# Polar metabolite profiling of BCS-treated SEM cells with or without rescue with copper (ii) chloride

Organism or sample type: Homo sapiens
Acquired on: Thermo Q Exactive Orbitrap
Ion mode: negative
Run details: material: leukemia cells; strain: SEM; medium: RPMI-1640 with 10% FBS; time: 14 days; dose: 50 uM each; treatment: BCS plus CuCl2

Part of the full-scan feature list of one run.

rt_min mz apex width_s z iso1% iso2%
18.64 966.018 4.2e5 9 - - -
18.64 314.919 3.2e5 22 - - -
18.64 229.022 3.2e5 15 - - -
18.64 180.926 3.1e5 13 - - -
18.64 186.972 2.6e5 22 - - -
18.64 932.698 2.4e5 16 - - -
18.64 588.836 2.0e5 19 - - -
18.64 242.947 1.9e5 4 - - -
18.64 417.862 1.9e5 13 - - -
18.64 489.853 1.8e5 16 - - -
18.64 169.087 1.6e5 7 - - -
18.64 690.279 1.6e5 7 - - -
18.64 402.372 1.5e5 4 - - -
18.64 376.886 1.3e5 12 - - -
18.64 369.386 1.2e5 6 - - -
18.64 540.819 1.1e5 6 - - -
18.64 456.835 1.0e5 15 - - -
18.66 441.864 1.2e6 19 - - -
18.66 555.827 1.5e5 10 - - -
18.66 419.866 1.5e5 6 - - -
18.67 230.936 1.5e6 23 - - -
18.67 402.872 1.2e6 22 - - -
18.67 256.927 9.6e5 22 - - -
18.67 758.759 8.0e5 19 - - -
18.67 838.063 7.3e5 29 - - -
18.67 719.266 6.9e5 15 - - -
18.67 970.689 5.6e5 13 - - -
18.67 772.250 4.8e5 22 - - -
18.67 190.944 4.6e5 26 - - -
18.67 270.929 4.6e5 18 - - -
18.67 402.884 4.3e5 16 - - -
18.67 220.179 3.5e5 15 - - -
18.67 162.970 3.0e5 19 - - -
18.67 449.862 2.7e5 16 - - -
18.67 548.829 2.6e5 19 - - -
18.67 168.973 2.6e5 22 - - -
18.67 408.884 2.4e5 11 - - -
18.67 154.947 2.3e5 28 - - -
18.67 180.971 1.6e5 12 - - -
18.67 122.931 1.4e5 19 - - -
18.67 249.150 1.3e5 13 - - -
18.67 83.726 1.3e5 13 - - -
18.67 454.851 1.2e5 9 - - -
18.69 162.905 4.3e5 28 - - -
18.69 207.953 4.2e5 26 - - -
18.69 789.742 2.9e5 4 - - -
18.69 439.863 1.9e5 16 - - -
18.69 838.398 1.6e5 7 - - -
18.69 505.834 1.5e5 4 - - -
18.69 400.655 1.5e5 19 - - -
18.69 331.894 1.1e5 9 - - -
18.69 458.827 9.6e4 9 - - -
18.72 162.953 7.3e5 7 - - -
18.72 162.966 4.7e5 29 - - -
18.72 792.246 3.9e5 13 - - -
18.72 123.971 3.9e5 29 - - -
18.72 979.347 2.1e5 7 - - -
18.72 84.991 1.9e5 10 - - -
18.72 878.715 1.8e5 9 - - -
18.72 673.799 1.4e5 7 - - -
18.72 332.901 1.2e5 6 - - -
18.72 294.770 1.1e5 13 - - -
18.74 772.749 2.7e5 10 - - -
18.74 142.982 2.6e5 26 - - -
18.74 931.197 2.5e5 6 - - -
18.74 412.886 2.4e5 19 - - -
18.74 335.057 1.2e5 6 - - -
18.74 540.820 9.9e4 6 - - -
18.77 266.929 5.0e5 13 - - -
18.77 228.914 2.3e5 21 - - -
18.77 150.962 1.5e5 6 - - -
18.77 346.914 1.2e5 7 - - -
18.77 101.012 9.7e4 13 - - -
18.79 200.957 3.7e5 40 - - -
18.79 180.958 1.6e5 19 - - -
18.79 845.730 1.2e5 7 - - -
18.81 878.215 1.5e5 7 - - -
18.81 825.063 1.5e5 7 - - -
18.81 246.930 1.5e5 12 - - -
18.81 898.710 1.0e5 6 - - -
18.89 121.029 1.0e6 47 - - -
18.89 134.986 1.4e5 22 - - -
18.94 779.735 2.4e5 8 - - -
18.94 693.766 2.4e5 7 1 27 -
18.94 799.731 1.9e5 6 - - -
18.94 832.716 1.6e5 8 - - -
18.94 852.718 1.6e5 10 - - -
18.94 885.699 1.0e5 8 - - -
18.96 673.770 2.3e5 8 1 22 -
18.96 587.798 1.4e5 6 - - -
18.96 355.873 3.5e5 8 1 11 -
18.96 840.706 3.0e5 8 - - -
18.96 726.751 2.7e5 8 - - -
18.96 640.782 2.5e5 6 1 18 -
18.96 375.869 2.5e5 8 1 10 -
18.96 620.786 2.4e5 6 - - -
18.96 746.747 2.3e5 8 - - -
18.96 946.672 1.9e5 8 - - -
18.96 567.802 1.6e5 6 1 18 -
18.98 408.855 4.6e5 7 - - -
18.99 456.834 5.1e5 9 1 3 -
18.99 522.806 3.7e5 9 1 7 9
18.99 628.773 3.4e5 6 1 19 -
18.99 734.738 2.7e5 6 - - -
18.99 562.800 2.2e5 8 - - -
18.99 701.753 1.8e5 6 - - -
18.99 681.757 1.7e5 6 - - -
18.99 648.769 1.2e5 6 - - -
18.99 383.856 1.0e5 6 - - -
18.99 116.928 9.7e4 14 - - -
19.01 416.842 1.1e6 8 1 7 5
19.01 350.870 1.0e6 9 1 4 -
19.01 636.759 1.0e5 5 1 28 -
19.01 310.878 1.4e6 9 1 3 6
19.01 363.860 1.7e5 5 - - -
19.01 689.744 1.3e5 3 1 33 -
19.01 288.896 1.0e5 8 - - -
19.01 697.731 9.6e4 4 - - -
19.03 644.747 2.1e5 5 1 28 -
19.03 578.774 1.2e5 6 - - -
19.04 178.934 1.4e6 14 - - -
19.04 472.808 3.0e5 6 - - -
19.04 538.780 2.6e5 6 - - -
19.04 246.904 1.6e5 10 - - -
19.04 424.829 1.5e5 6 1 21 -
19.04 652.734 1.1e5 3 - - -
19.04 485.798 1.0e5 3 - - -
19.06 432.816 6.8e5 5 1 13 11
19.06 366.844 6.4e5 6 1 5 14
19.06 554.756 1.7e5 6 - - -
19.06 660.720 1.4e5 5 1 32 35
19.06 594.748 9.6e4 5 - - -
19.07 326.852 9.4e5 8 1 3 16
19.07 448.790 5.1e5 6 1 9 16
19.07 488.782 2.5e5 6 - - -
19.07 140.940 1.4e5 23 - - -
19.07 222.924 1.2e5 11 - - -
19.07 676.697 1.2e5 5 - - -
19.07 180.932 1.0e5 12 - - -
19.07 440.803 9.5e4 6 - - -
19.09 692.670 9.4e4 6 - - -
19.09 382.818 5.4e5 8 1 6 21
19.09 570.729 2.0e5 6 - - -
19.09 504.756 2.0e5 7 - - -
19.11 260.880 1.6e6 11 1 3 14
19.12 95.986 1.5e6 8 - - -
19.12 342.826 9.7e5 11 1 3 20
19.12 200.942 7.9e5 20 - - -
19.12 156.952 7.8e5 21 - - -
19.12 464.764 4.7e5 7 1 8 26
19.12 586.703 1.5e5 6 - - -
19.14 602.677 1.3e5 9 - - -
19.14 138.942 1.8e6 21 - - -
19.14 182.931 8.9e5 20 - - -
19.14 398.792 5.5e5 12 - - -
19.14 480.738 4.1e5 13 - - -
19.14 520.729 1.6e5 9 - - -
19.14 400.790 1.4e5 14 - - -
19.14 580.695 1.2e5 15 - - -
19.17 482.736 1.7e5 13 - - -
19.17 536.703 1.5e5 15 - - -
19.19 278.852 4.6e5 22 - - -
19.19 320.844 3.0e5 22 - - -
19.19 618.653 1.5e5 19 - - -
19.21 358.800 1.3e6 22 1 4 29
19.22 121.029 8.0e5 9 - - -
19.22 94.993 6.9e5 35 - - -
19.22 194.908 3.8e5 23 - - -
19.22 552.677 1.5e5 22 - - -
19.22 161.953 1.4e5 31 - - -
19.22 420.800 1.1e5 21 - - -
19.24 414.766 6.8e5 22 - - -
19.24 74.968 3.2e5 26 - - -
19.24 634.626 1.9e5 20 - - -
19.26 496.711 5.3e5 24 1 8 45
19.26 458.756 1.7e5 23 - - -
19.27 139.976 1.2e6 26 - - -
19.27 376.772 5.1e5 19 - - -
19.27 172.926 4.4e5 24 - - -
19.27 162.948 4.1e5 27 - - -
19.27 200.904 4.0e5 23 - - -
19.27 416.764 2.6e5 24 - - -
19.27 254.872 2.5e5 18 - - -
19.27 218.914 1.4e5 23 - - -
19.27 636.624 1.3e5 16 - - -
19.29 216.916 8.8e5 23 - - -
19.29 436.774 4.0e5 17 - - -
19.29 156.914 3.8e5 21 - - -
19.29 338.816 3.2e5 18 - - -
19.29 260.906 2.6e5 12 - - -
19.29 596.669 2.0e5 24 - - -
19.29 210.882 1.9e5 20 - - -
19.29 438.772 1.6e5 19 - - -
19.29 116.955 1.2e5 17 - - -
19.29 536.729 1.2e5 19 - - -
19.29 141.974 1.1e5 24 - - -
19.31 374.774 1.4e6 19 - - -
19.31 336.818 1.0e6 19 - - -
19.32 121.029 8.5e5 6 - - -
19.32 430.740 5.7e5 19 1 6 43
19.32 298.862 2.6e5 17 - - -
19.32 612.645 1.7e5 18 1 14 57
19.32 650.600 1.2e5 15 - - -
19.32 598.667 1.1e5 24 - - -
19.32 568.653 1.1e5 16 - - -
19.32 98.948 9.8e4 6 - - -
19.34 514.683 2.4e5 20 - - -
19.34 240.857 1.5e5 19 - - -
19.34 512.685 4.9e5 18 - - -
19.34 474.730 2.8e5 19 - - -
19.34 476.728 1.2e5 18 1 8 17
19.34 392.785 1.0e5 21 - - -
19.37 314.851 1.2e5 24 - - -
19.39 210.926 9.5e4 46 - - -
19.39 232.905 9.5e4 26 - - -
19.45 156.940 9.5e4 35 - - -
19.67 464.764 1.2e5 13 - - -
19.68 166.054 5.1e5 56 - - -
19.70 382.818 1.6e5 16 - - -
19.83 166.054 5.2e5 9 - - -
